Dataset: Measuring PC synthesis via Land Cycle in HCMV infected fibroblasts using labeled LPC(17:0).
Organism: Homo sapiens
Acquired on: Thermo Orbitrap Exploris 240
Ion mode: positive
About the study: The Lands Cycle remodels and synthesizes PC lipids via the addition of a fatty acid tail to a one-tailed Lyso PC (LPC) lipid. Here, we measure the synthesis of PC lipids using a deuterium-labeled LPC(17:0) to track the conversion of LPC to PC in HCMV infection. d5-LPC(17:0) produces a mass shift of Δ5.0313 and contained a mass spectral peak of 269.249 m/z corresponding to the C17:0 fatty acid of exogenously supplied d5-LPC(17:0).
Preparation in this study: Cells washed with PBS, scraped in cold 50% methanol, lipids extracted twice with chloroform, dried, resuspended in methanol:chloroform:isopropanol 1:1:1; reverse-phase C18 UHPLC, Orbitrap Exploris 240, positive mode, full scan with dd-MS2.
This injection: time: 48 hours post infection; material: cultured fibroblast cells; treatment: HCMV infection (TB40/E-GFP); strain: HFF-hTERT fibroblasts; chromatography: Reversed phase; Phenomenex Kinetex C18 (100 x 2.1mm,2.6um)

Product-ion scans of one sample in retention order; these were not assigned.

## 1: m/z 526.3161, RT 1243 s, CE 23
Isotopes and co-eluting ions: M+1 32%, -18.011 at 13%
major [> 50 %]: 441.2235
moderate [10–50 %]: 327.2020 107.9668 71.9410 402.2581 89.0998
minor [≤ 10 %]: 61.9305

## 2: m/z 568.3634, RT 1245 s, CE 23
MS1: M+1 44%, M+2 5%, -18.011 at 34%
major [> 50 %]: 483.2704
moderate [10–50 %]: 202.0657 113.8987 463.7217 113.0306 86.0055 381.6834 379.9812

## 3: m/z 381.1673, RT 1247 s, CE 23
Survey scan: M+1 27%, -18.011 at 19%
major [> 50 %]: 381.1671
minor [≤ 10 %]: 381.2979 381.3555 380.3529

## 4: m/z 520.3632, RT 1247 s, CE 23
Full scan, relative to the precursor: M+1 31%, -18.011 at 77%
major [> 50 %]: 127.8589 116.1291 346.3444 438.8066 461.5347 433.0315

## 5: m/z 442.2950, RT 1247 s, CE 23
major [> 50 %]: 442.2992
moderate [10–50 %]: 314.7863 421.2319 291.7540 97.1210 274.3271 50.9186

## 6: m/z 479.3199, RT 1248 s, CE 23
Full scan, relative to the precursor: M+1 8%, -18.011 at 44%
major [> 50 %]: 202.0655 107.0690 387.6696 73.1074 64.0032

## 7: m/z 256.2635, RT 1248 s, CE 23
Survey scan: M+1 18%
major [> 50 %]: 256.2632
minor [≤ 10 %]: 256.1860

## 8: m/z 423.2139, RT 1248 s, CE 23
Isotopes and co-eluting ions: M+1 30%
major [> 50 %]: 423.2140
minor [≤ 10 %]: 89.0595 133.0857 363.7892 377.4557 325.7852 54.8968

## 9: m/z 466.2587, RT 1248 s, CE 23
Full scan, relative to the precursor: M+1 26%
major [> 50 %]: 381.1668 107.9670
moderate [10–50 %]: 402.3294 200.7962 137.1257 267.8908 448.5055 180.8758 305.0488

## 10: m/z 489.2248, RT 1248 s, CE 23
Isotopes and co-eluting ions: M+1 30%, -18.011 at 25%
major [> 50 %]: 489.2245
minor [≤ 10 %]: 377.1872 433.2511 418.9949 400.9834 316.2292 371.1554 194.7710 479.4559 111.9659 413.9807

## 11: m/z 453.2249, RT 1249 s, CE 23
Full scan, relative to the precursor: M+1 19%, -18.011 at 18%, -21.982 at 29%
major [> 50 %]: 453.2243
minor [≤ 10 %]: 81.0699 183.1744 155.1429 71.0854 85.1011 57.0698 95.0855 451.4824 109.1010 214.2090 113.8720 54.9139

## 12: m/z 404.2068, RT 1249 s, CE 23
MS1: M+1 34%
major [> 50 %]: 404.2067 135.0345 116.1429 214.2352 58.9787 251.8636 287.1170 298.8212
